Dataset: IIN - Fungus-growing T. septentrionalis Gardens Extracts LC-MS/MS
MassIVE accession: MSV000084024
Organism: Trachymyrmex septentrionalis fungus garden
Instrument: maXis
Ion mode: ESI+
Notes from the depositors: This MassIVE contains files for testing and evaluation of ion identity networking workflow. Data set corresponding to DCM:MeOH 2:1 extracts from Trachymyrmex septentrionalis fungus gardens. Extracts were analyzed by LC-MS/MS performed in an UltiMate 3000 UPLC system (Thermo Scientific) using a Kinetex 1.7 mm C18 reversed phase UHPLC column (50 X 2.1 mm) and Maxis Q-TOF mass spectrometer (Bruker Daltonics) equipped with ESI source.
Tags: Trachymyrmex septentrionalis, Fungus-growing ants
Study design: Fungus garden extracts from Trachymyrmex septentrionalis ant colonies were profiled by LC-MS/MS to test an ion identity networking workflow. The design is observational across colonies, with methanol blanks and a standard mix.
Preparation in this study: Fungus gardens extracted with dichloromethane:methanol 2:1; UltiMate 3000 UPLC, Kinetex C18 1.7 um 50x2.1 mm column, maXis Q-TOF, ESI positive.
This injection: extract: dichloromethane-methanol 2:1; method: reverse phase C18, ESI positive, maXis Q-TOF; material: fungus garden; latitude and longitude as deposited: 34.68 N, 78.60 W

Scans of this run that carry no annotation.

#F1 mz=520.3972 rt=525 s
Weak (≤ 8 %): [209.119,163.114,409.279,260.133]
Medium (8–33 %): [520.403,191.108,278.141,296.152,408.276,251.148,232.135,149.098,190.123]
Strong (> 33 %): [250.146]

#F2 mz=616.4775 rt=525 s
Medium (8–33 %): [136.121,265.180,605.511,235.060,418.223,157.065,195.066]
Strong (> 33 %): [177.088,616.473,540.011,345.226,211.057,614.410,193.047]

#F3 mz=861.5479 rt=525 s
Medium (8–33 %): [528.305,563.232,416.180,472.240,861.549,675.354,219.176,731.410,619.289,581.233,163.112]
Strong (> 33 %): [415.176,471.240,527.301]

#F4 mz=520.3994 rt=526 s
Weak (≤ 8 %): [409.277,297.154]
Medium (8–33 %): [408.268,296.150,278.137,190.122,149.100,251.153,232.134,236.130,192.126]
Strong (> 33 %): [250.145,520.399,191.111]

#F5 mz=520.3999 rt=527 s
Weak (≤ 8 %): [208.136,209.119,190.124,181.123,250.108]
Medium (8–33 %): [191.108,520.399,278.141,296.151,232.135,251.149,408.274,149.096]
Strong (> 33 %): [250.144]

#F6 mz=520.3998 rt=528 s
Weak (≤ 8 %): [232.130,192.118,279.144,409.281,408.268,131.105]
Medium (8–33 %): [191.109,278.140,520.399,251.148,296.148,149.094,209.116]
Strong (> 33 %): [250.145]

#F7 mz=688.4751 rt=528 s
Weak (≤ 8 %): [404.201,572.390,574.332,244.134,309.156,262.139]
Medium (8–33 %): [516.331,251.093,308.152,686.458,576.357,629.462]
Strong (> 33 %): [688.476,628.460]

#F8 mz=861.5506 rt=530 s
Medium (8–33 %): [472.231,861.544,675.354,731.415,441.301]
Strong (> 33 %): [415.178,283.017,527.304,471.243,858.510,528.298,859.555,563.224,416.182]

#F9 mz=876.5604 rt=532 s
Weak (≤ 8 %): [813.570,239.237,873.599,874.577,817.724,137.132,220.038,317.245,304.079,617.510]
Medium (8–33 %): [574.491,188.093,575.482]
Strong (> 33 %): [573.488]

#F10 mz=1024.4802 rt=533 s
Strong (> 33 %): [241.925,882.441,599.511,858.429,914.425,769.375,883.444,188.095,898.427,868.428,259.941,884.427,859.439,246.014]

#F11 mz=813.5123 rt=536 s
Strong (> 33 %): [535.286,389.260,421.255,477.408,137.098,435.293,140.106,504.270,231.066,811.553,268.131,509.369,797.652,125.051]

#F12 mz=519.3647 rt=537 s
Medium (8–33 %): [407.246,363.176,250.147,473.255,462.377,517.322,517.434,235.170,141.075,322.251,125.132,288.141,233.075]
Strong (> 33 %): [519.363]

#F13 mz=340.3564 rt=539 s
Weak (≤ 8 %): [158.156,222.227,125.097,215.223,139.112,322.344]
Medium (8–33 %): [256.267,257.254,102.097,125.144,303.308,121.101,186.181]
Strong (> 33 %): [340.361]

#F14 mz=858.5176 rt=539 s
Medium (8–33 %): [575.509,756.563,415.313,284.014,706.483,620.492,603.549,401.153,237.220,670.518,685.482,429.396,123.005]
Strong (> 33 %): [283.017]

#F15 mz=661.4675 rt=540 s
Medium (8–33 %): [177.057,489.350,405.225,429.287,188.145,563.522,157.127,397.200,249.182,209.115,192.111,453.846,413.003]
Strong (> 33 %): [661.465]

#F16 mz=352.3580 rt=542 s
Weak (≤ 8 %): [270.280,324.210,108.049]
Medium (8–33 %): [97.066,214.217,261.251,135.080]
Strong (> 33 %): [352.358]

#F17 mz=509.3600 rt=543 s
Medium (8–33 %): [256.135,249.170,123.041,102.092,398.233,357.741,490.367,232.083,384.248,121.072,422.304,480.391]
Strong (> 33 %): [509.354,397.242]

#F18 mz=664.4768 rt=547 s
Medium (8–33 %): [553.355,496.272,492.332,274.151,622.050,380.211,267.080,239.237,299.251,662.452,125.098]
Strong (> 33 %): [664.471,278.138,552.350]

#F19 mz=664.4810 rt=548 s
Medium (8–33 %): [553.357,324.144,260.128,380.207,492.340,662.477,278.131,188.144,563.495,334.197,564.503,381.210]
Strong (> 33 %): [664.479,552.347]

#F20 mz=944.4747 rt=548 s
Weak (≤ 8 %): [599.489,354.124,563.498,282.280,839.626,169.082,415.226,776.635,493.258,523.476]
Medium (8–33 %): [777.562,778.587,370.041]
Strong (> 33 %): [776.561]

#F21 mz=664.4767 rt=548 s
Medium (8–33 %): [440.230,492.334,316.186,553.358,234.150,334.205,260.125,381.215,396.243,290.209,441.236]
Strong (> 33 %): [664.475,278.137,552.353]

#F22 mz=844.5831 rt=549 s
Medium (8–33 %): [366.170,776.565,589.488,591.501,841.546,149.046,157.129,293.102,552.532,151.112,278.222,186.124]
Strong (> 33 %): [844.584,277.215]

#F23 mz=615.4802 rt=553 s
Weak (≤ 8 %): [265.171,470.355,338.238,209.154,497.373]
Medium (8–33 %): [337.233,309.205,169.052,178.095,469.345,195.066,241.069]
Strong (> 33 %): [177.091,193.119]

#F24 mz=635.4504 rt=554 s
Weak (≤ 8 %): [524.324,525.364,291.133,194.195,617.522,522.314,175.142,245.195,633.500,323.228]
Medium (8–33 %): [523.324,521.306]
Strong (> 33 %): [635.449,633.430]

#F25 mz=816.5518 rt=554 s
Medium (8–33 %): [814.537,671.514,815.011,756.526,536.295,417.208,535.296,111.064,758.598,362.182,646.952,814.457,283.111]
Strong (> 33 %): [816.554]

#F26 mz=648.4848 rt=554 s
Medium (8–33 %): [648.481,406.218,226.121,178.089,193.119,322.154,105.070,309.211]
Strong (> 33 %): [177.090,378.227,286.146,190.119,304.157,379.238]

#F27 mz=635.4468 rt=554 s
Weak (≤ 8 %): [467.276,466.248,524.318,180.049,459.399,447.247,632.642,410.183,241.084]
Medium (8–33 %): [523.331,522.310,521.311]
Strong (> 33 %): [635.452,633.428]

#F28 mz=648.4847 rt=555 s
Medium (8–33 %): [379.224,245.117,350.155,332.219,648.476,490.352,434.284]
Strong (> 33 %): [286.143,378.228,322.164,304.152,190.126,360.217,406.223]

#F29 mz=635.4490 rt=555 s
Weak (≤ 8 %): [411.185,173.130,524.354,189.158,350.201,237.116,326.821,412.922]
Medium (8–33 %): [523.319,409.198,522.310]
Strong (> 33 %): [635.447,633.432,521.317]

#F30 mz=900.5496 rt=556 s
Medium (8–33 %): [327.067,206.021,599.513,897.610,228.084,897.745,575.501,695.466,308.052,732.582,597.474]
Strong (> 33 %): [326.062,290.040,900.557]

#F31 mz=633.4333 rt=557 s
Weak (≤ 8 %): [200.103,197.080,337.273]
Medium (8–33 %): [522.305,523.348,239.101,203.180,520.385,580.422,139.088,409.190]
Strong (> 33 %): [633.441,521.303,631.489]

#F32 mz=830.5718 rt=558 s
Weak (≤ 8 %): [332.151,657.409,828.482,217.108,659.389,515.190,759.572]
Medium (8–33 %): [334.168,234.112,771.558,828.552,718.460,658.441]
Strong (> 33 %): [830.573]

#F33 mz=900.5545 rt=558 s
Weak (≤ 8 %): [696.450,335.255,97.120]
Medium (8–33 %): [897.738,900.549,601.511,327.061,308.049,206.025,898.741,695.454,575.502]
Strong (> 33 %): [326.060,290.044]

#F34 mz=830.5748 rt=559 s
Weak (≤ 8 %): [658.422,391.212,255.190,719.437,124.075,352.181]
Medium (8–33 %): [334.174,828.565,306.171,770.572,288.163,768.553,828.614]
Strong (> 33 %): [830.576]

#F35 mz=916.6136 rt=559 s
Weak (≤ 8 %): [864.492,314.185,397.204,912.624,759.581,460.268,277.218,858.631]
Medium (8–33 %): [378.187,856.583,573.494,420.210,796.556]
Strong (> 33 %): [916.611]

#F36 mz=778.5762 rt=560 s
Weak (≤ 8 %): [775.601,597.483,695.511,355.078,758.607,513.388,516.405,113.061,355.037,505.409]
Medium (8–33 %): [184.074,776.566,775.522]
Strong (> 33 %): [778.581]

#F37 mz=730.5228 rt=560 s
Medium (8–33 %): [728.512,589.519,239.092,477.328,184.078,478.324,590.522,618.406,391.315,330.126,498.408,597.498]
Strong (> 33 %): [730.526,294.133]

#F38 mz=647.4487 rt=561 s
Medium (8–33 %): [322.172,229.073,286.143,190.124,193.050,304.157,211.059,212.064,490.360,350.176,191.132,434.293,535.384]
Strong (> 33 %): [647.447]

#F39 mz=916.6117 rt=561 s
Medium (8–33 %): [378.190,856.578,914.598,441.306,204.113,913.653,674.517,460.258,195.100,503.332,280.163,744.478,123.117]
Strong (> 33 %): [916.606]

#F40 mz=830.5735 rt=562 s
Weak (≤ 8 %): [828.554,771.553,288.166,306.176,772.555,352.172,658.438,316.154,260.165,261.156,332.120]
Medium (8–33 %): [334.161,770.550]
Strong (> 33 %): [830.573]

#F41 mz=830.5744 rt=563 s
Weak (≤ 8 %): [636.691,828.550,306.169,658.430,286.143,305.165,769.533,710.549,288.156,718.448]
Medium (8–33 %): [334.171,770.551,771.558]
Strong (> 33 %): [830.576]

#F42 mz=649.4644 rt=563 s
Weak (≤ 8 %): [589.440,535.326,647.368,294.134,480.271,266.135,195.071,304.155,350.153]
Medium (8–33 %): [213.076,647.455,537.340,538.335]
Strong (> 33 %): [649.464]

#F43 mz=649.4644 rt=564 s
Weak (≤ 8 %): [538.353,294.136,195.064,590.453,295.135,214.079,167.071]
Medium (8–33 %): [647.449,213.078,537.340,589.446,535.330,477.322]
Strong (> 33 %): [649.463]

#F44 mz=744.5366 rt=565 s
Weak (≤ 8 %): [632.413,305.178,234.156,484.365,290.140,460.267,262.146,518.270]
Medium (8–33 %): [308.151,684.508,742.532,572.396,685.523]
Strong (> 33 %): [744.539]

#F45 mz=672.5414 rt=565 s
Medium (8–33 %): [211.061,139.072,165.133,239.237,285.138,245.213,231.084,574.485,314.141,155.013,267.007,157.015]
Strong (> 33 %): [575.501,576.511]

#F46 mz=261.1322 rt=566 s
Weak (≤ 8 %): [185.887,178.157,187.075]
Medium (8–33 %): [179.079,117.985,222.114,203.053,158.059]
Strong (> 33 %): [261.132]

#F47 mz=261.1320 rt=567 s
Weak (≤ 8 %): [188.128,164.120,107.084]
Medium (8–33 %): [134.066,215.161,115.966,194.883,149.087]
Strong (> 33 %): [261.134]

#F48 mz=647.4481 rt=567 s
Weak (≤ 8 %): [378.281,391.292]
Medium (8–33 %): [587.421,475.298,535.322,588.419,213.074,363.174,474.285,304.151,477.311,423.193]
Strong (> 33 %): [647.448,211.061]

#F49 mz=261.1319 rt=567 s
Weak (≤ 8 %): [187.070,189.145,154.071,216.122,164.126]
Medium (8–33 %): [200.875,185.084,220.165]
Strong (> 33 %): [261.129]

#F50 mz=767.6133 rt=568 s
Medium (8–33 %): [290.143,482.271,173.094,452.344,309.146,666.490,280.165,308.207,482.366,765.638,270.120]
Strong (> 33 %): [308.148,764.626,192.005]

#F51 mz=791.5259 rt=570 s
Weak (≤ 8 %): [536.293,512.288,184.073,615.494,616.504,95.084,217.029,423.274,657.514,483.309,507.285]
Medium (8–33 %): [535.289,511.289]
Strong (> 33 %): [791.530]

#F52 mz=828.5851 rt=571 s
Weak (≤ 8 %): [334.169,293.099,133.102,123.118]
Medium (8–33 %): [338.279,576.509,314.274,263.239,315.283,239.244,826.593]
Strong (> 33 %): [313.273,337.275,575.504]

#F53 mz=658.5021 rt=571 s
Weak (≤ 8 %): [547.382,545.365,432.239,303.107,434.241,416.235,192.138,143.064,389.252,318.214]
Medium (8–33 %): [546.374,544.363]
Strong (> 33 %): [658.498,656.483]

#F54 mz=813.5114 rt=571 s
Weak (≤ 8 %): [221.084,239.094,359.035,415.031,193.132,156.968,489.056,341.022]
Medium (8–33 %): [533.272,281.053,558.266,557.264,355.069]
Strong (> 33 %): [813.511]

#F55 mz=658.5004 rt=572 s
Weak (≤ 8 %): [547.376,434.250,545.364,433.236,414.230,322.124,435.272,377.185,207.068]
Medium (8–33 %): [656.484,546.376,544.360,432.233]
Strong (> 33 %): [658.502]

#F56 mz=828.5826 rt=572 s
Medium (8–33 %): [314.280,338.278,263.234,313.315,245.226,576.506,137.134,658.490,477.317,825.597,577.525]
Strong (> 33 %): [313.275,337.275,575.509]

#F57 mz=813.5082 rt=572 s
Medium (8–33 %): [533.257,557.254,557.288,644.462,661.502,325.213,141.111,134.939,471.274,140.115,799.111,271.177,548.397]
Strong (> 33 %): [813.512]

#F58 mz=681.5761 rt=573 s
Medium (8–33 %): [282.134,678.426,219.124,111.120,264.267,246.108,265.142,190.126,679.461,666.633,678.581,664.581]
Strong (> 33 %): [264.119,282.276]

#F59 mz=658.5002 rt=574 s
Weak (≤ 8 %): [547.384,434.254,544.356,656.496,416.242,322.128,548.379,432.246,546.325,563.501,435.265,545.363]
Medium (8–33 %): [546.377]
Strong (> 33 %): [658.501]

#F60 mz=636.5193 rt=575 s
Weak (≤ 8 %): [151.077]
Medium (8–33 %): [192.141,163.111,150.090,190.126,265.126,218.119,165.126,262.111,209.121,138.095,309.334]
Strong (> 33 %): [264.123,236.127]

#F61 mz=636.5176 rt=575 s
Weak (≤ 8 %): [237.128,634.499]
Medium (8–33 %): [310.316,192.147,168.106,206.116,164.115,634.459,265.128,161.064,163.115,225.087,282.133]
Strong (> 33 %): [264.123]

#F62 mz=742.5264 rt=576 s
Weak (≤ 8 %): [740.529,264.161]
Medium (8–33 %): [742.526,263.236,95.085,738.605,575.424,739.604,476.389,576.436,306.280,601.504]
Strong (> 33 %): [599.504,600.504]

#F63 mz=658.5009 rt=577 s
Weak (≤ 8 %): [115.099,405.022]
Medium (8–33 %): [544.364,546.383,545.361,149.026,169.031,175.150,241.068,208.121,287.202,655.485]
Strong (> 33 %): [658.502,656.490]

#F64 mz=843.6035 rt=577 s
Weak (≤ 8 %): [840.339]
Medium (8–33 %): [783.580,784.596,784.474,589.475,649.490,761.632,537.384,727.956,759.620,591.501,841.674,785.627]
Strong (> 33 %): [843.613]

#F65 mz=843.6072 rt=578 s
Weak (≤ 8 %): [762.587,461.403,820.527,235.104,304.199,207.169,840.610]
Medium (8–33 %): [783.572,785.475,784.490,784.574,599.521,305.143]
Strong (> 33 %): [843.605]

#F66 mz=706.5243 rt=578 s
Medium (8–33 %): [223.138,550.405,260.132,337.236,448.346,265.188,253.103,472.364,565.511,493.346]
Strong (> 33 %): [706.527,177.090,474.379,336.216]

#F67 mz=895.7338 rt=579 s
Medium (8–33 %): [613.484,615.513,614.483,575.496,228.082,893.306,164.011,121.101,341.190,185.135,113.964,294.051]
Strong (> 33 %): [895.738,893.727]

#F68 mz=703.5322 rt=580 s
Weak (≤ 8 %): [124.939,249.142,252.076,288.151,550.409,594.401,173.150,158.096,178.093,407.238]
Medium (8–33 %): [265.178,193.121]
Strong (> 33 %): [177.089,337.238]

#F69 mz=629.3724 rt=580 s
Medium (8–33 %): [177.090,208.105,559.472,626.044,313.276,224.061,207.098,163.078,500.261,533.400,609.413,456.352,285.007]
Strong (> 33 %): [629.372]

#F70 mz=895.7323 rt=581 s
Medium (8–33 %): [290.043,577.526,321.246,613.478,603.531,614.491,164.015,200.123,613.547,143.087]
Strong (> 33 %): [895.733,893.721,319.224,326.065]

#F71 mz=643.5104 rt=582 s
Weak (≤ 8 %): [178.089,353.268,265.179,194.123,249.143,207.138,498.377]
Medium (8–33 %): [497.375,338.233]
Strong (> 33 %): [177.088,193.121,337.234]

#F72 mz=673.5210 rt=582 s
Weak (≤ 8 %): [578.527,673.517,498.380,249.152]
Medium (8–33 %): [193.121,575.499,265.181,497.386,577.522,109.102,353.273,337.278]
Strong (> 33 %): [177.089,337.234]

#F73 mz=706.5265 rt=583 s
Medium (8–33 %): [594.400,472.371,362.195,638.478,563.513,597.484,492.332,520.322,380.215,175.996,474.311,474.371,415.199]
Strong (> 33 %): [706.525]

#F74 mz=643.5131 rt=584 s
Weak (≤ 8 %): [641.339,179.103,239.252,125.084,483.279]
Medium (8–33 %): [497.375,178.089,338.235,265.176,209.154,353.264]
Strong (> 33 %): [177.088,337.237,193.122]

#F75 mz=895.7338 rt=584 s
Medium (8–33 %): [277.216,893.645,893.704,578.535,426.950,616.516,599.544,321.248,265.252,858.572,497.174,350.144,702.396]
Strong (> 33 %): [895.735]

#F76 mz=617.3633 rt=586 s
Weak (≤ 8 %): [507.424,514.224,558.010,163.115]
Medium (8–33 %): [351.125,540.008,334.115,220.181,335.097,307.135,333.111,477.999,317.084]
Strong (> 33 %): [219.174]

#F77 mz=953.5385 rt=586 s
Medium (8–33 %): [620.289,731.413,415.178,732.417,676.357,163.114,712.276,149.059,733.417,565.233]
Strong (> 33 %): [563.224,619.290,675.354,564.228]

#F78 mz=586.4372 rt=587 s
Weak (≤ 8 %): [324.210,531.383,475.271,363.187,557.930,287.161]
Medium (8–33 %): [558.012,419.253,306.121,362.195]
Strong (> 33 %): [474.311,530.376,418.254,475.317]

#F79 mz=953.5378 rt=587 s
Medium (8–33 %): [415.177,731.418,564.228,471.229,732.411,163.117,205.127,729.281,164.117,275.162]
Strong (> 33 %): [563.227,675.359,619.288,620.310]

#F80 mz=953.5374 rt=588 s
Medium (8–33 %): [676.362,149.062,620.274,732.414,415.197,415.168,565.238,527.311,163.076]
Strong (> 33 %): [563.230,619.290,731.425,675.351,564.238]

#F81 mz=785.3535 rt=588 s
Medium (8–33 %): [219.179,619.278,107.050,363.270,457.197,763.547,231.100,783.612,107.037,108.050]
Strong (> 33 %): [563.228,184.076,564.233,163.109]

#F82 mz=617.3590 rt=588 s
Weak (≤ 8 %): [341.324]
Medium (8–33 %): [351.128,333.117,335.084,540.002,533.766,217.128,513.240,558.007,291.109,503.337,393.969,589.843]
Strong (> 33 %): [219.179]

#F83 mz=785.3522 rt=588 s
Medium (8–33 %): [149.058,698.994,620.286,108.065,160.081,712.290,624.456,185.075,415.181]
Strong (> 33 %): [563.231,184.074,619.291,107.049,564.237]

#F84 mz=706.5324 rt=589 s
Medium (8–33 %): [236.154,474.374,563.493,594.406,206.124,456.360,564.481,178.055,252.117,337.229,595.387,303.200,421.282]
Strong (> 33 %): [706.526]

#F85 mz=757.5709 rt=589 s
Medium (8–33 %): [480.368,236.158,499.377,432.246,575.497,672.513,515.402,144.099,496.378,193.079,645.452,672.542]
Strong (> 33 %): [757.565,498.382]

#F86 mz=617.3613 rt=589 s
Medium (8–33 %): [333.117,336.118,220.179,476.187,540.025,551.429,451.107,475.182,230.094,157.185,331.137,338.083]
Strong (> 33 %): [219.176,351.127]

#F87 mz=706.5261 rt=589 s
Medium (8–33 %): [236.149,362.193,474.395,482.267,472.359,216.143,474.369,563.510,289.129,428.333,703.491]
Strong (> 33 %): [706.516,594.394,380.208]

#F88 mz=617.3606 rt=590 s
Weak (≤ 8 %): [220.182,539.985,352.134,353.130,393.978,317.098,341.308,301.049]
Medium (8–33 %): [351.124,334.115,455.994,336.121,333.112]
Strong (> 33 %): [219.175]

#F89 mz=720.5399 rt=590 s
Medium (8–33 %): [452.308,609.419,453.307,718.449,601.748,392.275,553.387,291.215,437.210,717.530,564.507,234.162,239.238]
Strong (> 33 %): [720.549]

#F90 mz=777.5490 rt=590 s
Medium (8–33 %): [775.544,775.644,222.939,605.393,335.264,717.616,774.619,111.080,665.420,308.137,306.163,480.044]
Strong (> 33 %): [184.075,267.093]

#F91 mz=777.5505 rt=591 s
Medium (8–33 %): [267.089,775.533,285.101,717.536,774.600,221.087,267.001,295.144,663.403,185.087,717.490,172.984]
Strong (> 33 %): [777.553,184.073]
